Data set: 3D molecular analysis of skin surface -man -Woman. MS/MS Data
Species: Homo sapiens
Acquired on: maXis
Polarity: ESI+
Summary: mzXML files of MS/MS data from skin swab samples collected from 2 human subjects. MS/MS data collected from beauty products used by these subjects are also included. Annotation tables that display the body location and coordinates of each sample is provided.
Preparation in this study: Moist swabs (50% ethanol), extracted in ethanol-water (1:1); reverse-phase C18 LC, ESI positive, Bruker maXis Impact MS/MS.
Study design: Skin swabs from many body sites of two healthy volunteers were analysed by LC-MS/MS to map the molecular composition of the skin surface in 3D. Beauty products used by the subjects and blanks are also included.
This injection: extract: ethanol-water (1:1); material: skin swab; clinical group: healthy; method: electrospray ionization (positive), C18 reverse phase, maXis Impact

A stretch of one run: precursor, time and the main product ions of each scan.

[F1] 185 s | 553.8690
m/z 84.110 67, 216.102 65, 227.064 62, 311.257 67, 344.176 68, 420.212 71, 426.739 82, 492.791 65, 493.038 71, 517.228 71, 517.518 100, 551.106 93, 551.182 76, 551.262 79

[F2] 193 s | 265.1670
m/z 75.883 87, 95.083 53, 107.086 54, 109.028 65, 121.041 53, 145.099 49, 159.084 67, 165.060 54, 185.046 80, 187.073 59, 198.965 51, 205.046 59, 209.115 58, 249.147 100

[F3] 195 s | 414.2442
m/z 141.116 20, 218.103 34, 233.150 22, 247.140 24, 265.173 20, 271.103 20, 362.716 21, 366.200 24, 384.227 33, 384.733 41, 403.219 100, 403.720 53, 412.196 22, 412.720 20

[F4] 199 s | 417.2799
m/z 111.072 45, 133.084 82, 177.115 56, 232.129 89, 243.154 58, 276.151 54, 284.162 57, 362.223 84, 395.228 59, 406.744 69, 407.246 55, 414.761 100, 415.263 92, 415.761 52

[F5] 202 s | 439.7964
m/z 133.086 100, 159.116 45, 177.110 61, 188.105 71, 210.114 79, 232.131 69, 243.153 46, 254.141 77, 397.245 49, 428.251 68, 436.777 100, 437.222 46, 437.277 82, 438.202 46

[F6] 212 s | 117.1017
m/z 115.084 100

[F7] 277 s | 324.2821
m/z 109.099 54, 117.071 54, 212.174 41, 222.862 38, 230.988 41, 259.087 41, 267.262 39, 268.273 40, 277.182 42, 285.275 100, 286.271 46, 292.938 41, 307.194 40, 316.057 57

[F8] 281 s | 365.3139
m/z 82.032 17, 115.039 23, 123.070 16, 184.191 18, 227.055 18, 240.229 57, 262.213 100, 263.220 17, 273.178 18, 280.215 17, 283.151 20, 307.273 65, 308.277 17, 363.289 23

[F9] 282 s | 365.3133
m/z 126.056 33, 240.227 43, 241.228 33, 261.774 31, 262.211 100, 266.081 39, 272.974 39, 286.122 36, 293.207 33, 307.269 41, 319.085 35, 319.121 35, 321.279 31, 325.085 36

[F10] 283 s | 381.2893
m/z 143.068 57, 149.096 59, 166.066 66, 202.133 62, 205.822 54, 219.037 57, 240.234 49, 277.212 68, 278.187 56, 315.085 56, 323.245 99, 365.191 49, 365.275 65, 379.240 100

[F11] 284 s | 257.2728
m/z 125.094 78, 129.023 89, 135.002 93, 163.148 80, 166.977 80, 185.148 85, 190.115 70, 200.090 63, 211.097 100, 211.123 78, 213.187 81, 219.205 91, 245.067 85, 255.188 80

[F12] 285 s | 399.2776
m/z 133.094 78, 146.095 100, 151.004 81, 163.005 75, 198.037 90, 227.127 68, 228.133 68, 230.013 68, 247.042 75, 279.177 92, 337.092 73, 361.232 75, 383.127 85, 397.325 78

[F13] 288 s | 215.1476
m/z 83.893 20, 85.879 56, 129.001 69, 149.944 100, 173.051 24, 176.001 71, 192.087 71, 193.000 81, 196.991 53, 199.094 71, 213.143 69, 213.166 36, 213.187 39

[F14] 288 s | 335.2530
m/z 165.128 100, 205.000 68, 220.161 67, 223.147 48, 231.067 65, 245.001 44, 257.152 62, 260.081 95, 277.175 73, 294.169 73, 315.163 65, 316.099 27, 316.284 65, 333.185 48

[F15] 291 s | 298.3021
m/z 109.097 18, 123.126 19, 125.056 14, 159.116 14, 190.172 14, 200.242 14, 217.077 17, 239.239 14, 255.102 14, 257.250 49, 275.254 26, 279.232 14, 280.260 100, 281.260 23

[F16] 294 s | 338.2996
m/z 105.069 85, 119.083 52, 135.081 81, 171.102 76, 176.078 65, 242.953 80, 245.064 80, 262.026 93, 267.092 94, 275.162 63, 278.144 68, 285.729 100, 292.146 70, 336.158 93

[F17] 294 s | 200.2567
m/z 109.101 70, 111.131 59, 134.877 68, 155.106 87, 159.011 100, 164.016 54, 171.084 40, 178.987 65, 183.096 81, 185.048 65, 190.077 79

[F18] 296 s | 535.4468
m/z 124.086 41, 177.110 100, 221.143 80, 226.088 42, 244.158 41, 265.153 46, 276.170 40, 346.970 44, 394.179 42, 413.497 51, 434.043 41, 466.566 42, 493.075 47, 518.348 41

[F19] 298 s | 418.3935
m/z 108.089 33, 169.013 35, 187.147 31, 229.135 34, 249.237 32, 264.862 41, 293.167 39, 299.265 39, 399.248 39, 400.227 32, 409.315 37, 411.185 34, 416.171 34, 416.341 100

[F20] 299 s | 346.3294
m/z 84.121 16, 114.939 18, 121.122 15, 131.004 16, 163.911 24, 192.046 16, 202.147 23, 227.202 100, 228.201 32, 288.119 16, 306.731 15, 308.071 20, 322.154 19, 343.686 17

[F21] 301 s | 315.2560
m/z 107.934 51, 113.057 47, 120.075 63, 175.136 54, 209.118 56, 235.074 48, 263.232 100, 280.135 56, 280.872 48, 291.180 54, 295.218 91, 300.255 64, 313.082 57, 313.251 57

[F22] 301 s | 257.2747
m/z 98.986 81, 126.097 54, 127.002 71, 155.113 77, 160.147 85, 166.970 90, 181.128 73, 199.098 67, 209.115 100, 210.121 79, 214.080 85, 227.125 79, 229.069 58, 255.111 83

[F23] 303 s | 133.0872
m/z 88.013 100, 93.054 66, 104.064 66, 116.053 38, 116.105 89, 117.054 55, 118.053 92, 131.014 70, 131.061 96

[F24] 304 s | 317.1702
m/z 151.107 29, 157.129 26, 159.114 25, 167.104 26, 172.978 33, 188.964 30, 212.110 40, 225.837 27, 227.201 36, 248.120 28, 255.251 23, 278.987 26, 280.260 25, 315.225 100

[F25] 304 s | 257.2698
m/z 84.954 75, 107.090 77, 119.091 77, 122.109 79, 152.974 74, 161.958 96, 166.970 70, 191.019 74, 194.991 79, 199.173 77, 201.808 96, 219.061 70, 240.135 75, 255.153 100

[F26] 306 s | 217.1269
m/z 93.083 93, 149.006 18, 172.963 77, 174.991 100, 177.088 83, 177.106 38, 192.087 73, 205.177 82, 214.747 68

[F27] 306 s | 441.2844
m/z 137.084 44, 163.039 40, 182.002 57, 227.125 40, 261.067 39, 272.984 50, 320.869 40, 333.005 41, 396.177 40, 411.343 47, 413.711 46, 421.262 55, 439.222 100, 439.266 88

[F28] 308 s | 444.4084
m/z 177.056 71, 193.120 63, 200.775 59, 201.930 74, 255.128 71, 257.176 70, 340.335 73, 366.147 87, 376.972 69, 389.205 60, 396.090 73, 435.683 63, 441.329 100, 442.358 77

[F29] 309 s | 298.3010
m/z 93.988 18, 112.989 17, 144.036 17, 145.077 19, 174.121 18, 193.158 22, 201.189 18, 204.090 18, 239.178 22, 250.247 26, 256.114 20, 257.247 48, 280.263 100, 281.266 32

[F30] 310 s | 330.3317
m/z 97.110 8, 109.028 9, 135.118 8, 177.165 8, 201.119 8, 211.211 9, 249.102 11, 264.267 8, 288.139 8, 292.278 8, 294.279 100, 295.277 16, 312.286 13, 314.294 10

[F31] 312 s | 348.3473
m/z 94.065 89, 153.033 87, 167.142 51, 227.200 100, 263.081 87, 281.917 60, 287.110 53, 306.170 53, 307.184 58, 309.109 87, 309.141 62, 312.182 72, 322.190 58, 329.861 53

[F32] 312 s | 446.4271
m/z 109.098 57, 182.230 48, 192.930 66, 247.068 52, 267.092 52, 319.203 78, 351.257 60, 367.035 49, 382.011 63, 383.276 49, 423.749 49, 440.723 69, 444.289 51, 444.372 100

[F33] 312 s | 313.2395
m/z 84.946 81, 99.057 87, 137.964 81, 155.860 78, 209.038 81, 225.087 98, 249.815 100, 253.249 81, 260.049 91, 261.026 83, 272.124 93, 295.215 80, 311.163 78, 311.215 78

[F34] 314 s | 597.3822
m/z 166.092 43, 168.106 56, 202.960 43, 221.134 51, 232.136 50, 247.174 45, 310.079 43, 437.233 44, 447.946 44, 544.540 54, 565.315 52, 594.383 46, 595.337 100, 597.390 68

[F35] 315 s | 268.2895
m/z 95.085 60, 111.116 57, 121.096 58, 132.004 48, 155.145 74, 167.065 64, 177.046 64, 178.029 64, 192.035 56, 210.147 47, 238.252 100, 249.108 47, 250.257 53, 252.243 61

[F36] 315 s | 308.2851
m/z 123.074 58, 161.093 59, 173.091 62, 181.053 78, 235.208 89, 245.195 77, 247.137 100, 261.151 67, 263.200 81, 290.186 75, 290.892 80, 292.203 100, 302.189 66, 306.202 83

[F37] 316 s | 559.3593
m/z 142.101 81, 177.112 75, 198.133 64, 204.144 74, 259.164 69, 288.139 78, 291.207 59, 297.091 81, 380.026 73, 388.695 63, 442.186 67, 462.658 75, 521.988 59, 557.333 100

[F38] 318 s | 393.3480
m/z 79.044 38, 109.099 41, 123.068 51, 126.053 38, 149.024 43, 173.135 45, 209.055 41, 268.262 83, 290.240 64, 335.308 100, 347.177 41, 351.130 41, 363.262 42, 389.240 37

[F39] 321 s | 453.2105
m/z 136.826 66, 140.066 60, 175.110 66, 195.102 66, 205.117 66, 278.091 60, 279.001 82, 371.247 66, 379.219 68, 419.160 70, 438.298 64, 447.305 66, 450.365 79, 451.264 100

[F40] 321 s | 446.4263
m/z 95.083 13, 215.205 13, 241.769 12, 255.230 12, 283.014 13, 287.214 13, 327.293 13, 328.297 14, 415.980 12, 427.307 13, 429.366 13, 437.261 12, 444.284 15, 444.369 100

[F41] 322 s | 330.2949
m/z 147.122 80, 153.087 67, 177.133 80, 178.093 91, 180.096 86, 191.140 83, 200.132 69, 268.260 97, 270.239 66, 308.210 73, 310.275 86, 313.272 100, 323.155 86, 328.287 73

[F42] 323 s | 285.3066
m/z 77.965 49, 135.102 38, 142.082 44, 146.938 58, 161.025 43, 173.080 42, 183.086 40, 191.148 41, 192.940 44, 201.093 52, 223.852 54, 240.222 50, 240.265 38, 270.278 100

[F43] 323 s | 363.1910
m/z 133.097 54, 154.853 61, 173.083 55, 184.205 48, 193.120 56, 193.148 63, 227.053 48, 242.150 45, 262.226 55, 331.268 48, 344.315 100, 347.192 41, 359.257 41, 361.244 61

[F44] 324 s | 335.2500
m/z 137.943 74, 151.117 88, 177.085 86, 179.018 96, 195.011 91, 200.225 75, 229.030 70, 236.049 93, 259.132 75, 273.099 75, 289.214 81, 301.671 91, 303.172 100, 315.170 65

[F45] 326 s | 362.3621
m/z 114.847 63, 147.052 72, 209.136 65, 244.740 65, 263.126 54, 264.037 70, 272.114 70, 273.030 61, 286.089 62, 292.098 62, 308.299 75, 326.305 63, 344.309 100, 353.655 86

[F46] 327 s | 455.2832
m/z 134.998 50, 193.117 55, 206.954 61, 258.249 50, 265.115 53, 285.278 80, 331.156 58, 355.184 56, 363.050 51, 375.188 44, 395.009 49, 439.272 43, 452.332 100, 453.172 78

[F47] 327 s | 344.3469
m/z 107.072 9, 108.081 7, 117.850 8, 127.143 8, 214.051 7, 261.814 8, 269.210 8, 278.284 9, 292.288 7, 308.292 100, 309.295 22, 310.294 7, 326.303 28, 327.238 8

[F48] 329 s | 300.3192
m/z 166.962 14, 172.840 11, 196.093 13, 214.103 15, 229.036 16, 239.237 12, 240.231 11, 243.093 17, 252.265 12, 253.278 17, 257.246 29, 264.271 13, 282.279 100, 283.283 35

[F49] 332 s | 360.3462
m/z 95.083 19, 122.083 22, 132.099 37, 135.009 21, 153.023 22, 200.158 24, 239.156 19, 255.229 47, 281.189 19, 301.177 21, 316.022 30, 343.240 20, 354.678 28, 358.292 100

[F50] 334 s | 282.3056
m/z 98.039 50, 105.069 67, 110.068 62, 111.118 48, 153.127 83, 159.146 95, 171.089 64, 231.049 68, 236.116 100, 241.083 65, 247.237 67, 247.258 48, 252.267 47, 280.212 68

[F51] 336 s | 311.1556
m/z 100.989 61, 141.128 56, 142.937 100, 179.144 66, 200.079 53, 215.068 56, 231.173 51, 240.984 62, 285.356 48, 290.888 35, 292.214 62, 294.210 61, 296.231 40, 309.197 49

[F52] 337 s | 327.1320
m/z 95.083 17, 165.093 22, 177.125 15, 201.187 17, 215.202 17, 225.215 16, 241.114 21, 263.203 23, 265.147 16, 265.176 16, 284.278 14, 285.280 100, 286.287 15, 311.121 18

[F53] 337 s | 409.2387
m/z 79.078 79, 167.117 79, 169.101 79, 171.120 91, 191.162 96, 214.045 92, 234.151 85, 314.965 79, 331.189 79, 367.096 79, 372.895 87, 399.201 77, 403.722 79, 407.250 100

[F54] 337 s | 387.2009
m/z 154.940 23, 173.094 20, 191.109 100, 192.107 19, 237.149 42, 243.159 20, 273.988 27, 282.281 34, 305.112 69, 323.117 35, 324.118 22, 366.166 21, 385.348 21, 387.197 20

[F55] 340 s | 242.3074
m/z 123.116 41, 129.071 63, 142.064 43, 156.978 96, 168.039 61, 177.210 100, 212.119 59, 214.954 39, 235.924 93, 240.077 41

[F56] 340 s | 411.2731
m/z 127.080 43, 141.173 55, 165.989 35, 183.056 58, 229.145 46, 230.101 38, 294.156 38, 325.240 52, 344.144 36, 355.657 39, 368.325 53, 393.295 40, 409.162 40, 409.215 100

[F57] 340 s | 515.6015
m/z 102.066 49, 193.131 62, 233.074 45, 245.142 57, 261.132 50, 277.143 54, 281.253 46, 379.193 51, 380.189 53, 398.156 47, 415.182 48, 444.881 61, 500.335 47, 513.346 100

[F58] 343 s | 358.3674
m/z 97.104 46, 111.114 40, 153.023 42, 163.110 34, 209.081 38, 227.181 32, 265.102 40, 269.246 50, 310.205 35, 315.014 35, 320.303 40, 322.318 100, 323.119 43, 340.318 37

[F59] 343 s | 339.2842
m/z 143.843 47, 155.932 65, 201.161 47, 220.950 59, 255.000 57, 265.919 54, 279.183 49, 282.278 52, 299.167 98, 317.176 52, 337.103 100, 337.191 63, 337.238 72, 337.271 54

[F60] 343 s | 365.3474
m/z 113.131 82, 184.040 52, 243.105 69, 276.206 63, 296.008 54, 296.145 52, 302.940 52, 311.268 69, 325.186 56, 328.983 65, 355.034 62, 363.169 84, 363.668 100, 365.352 59
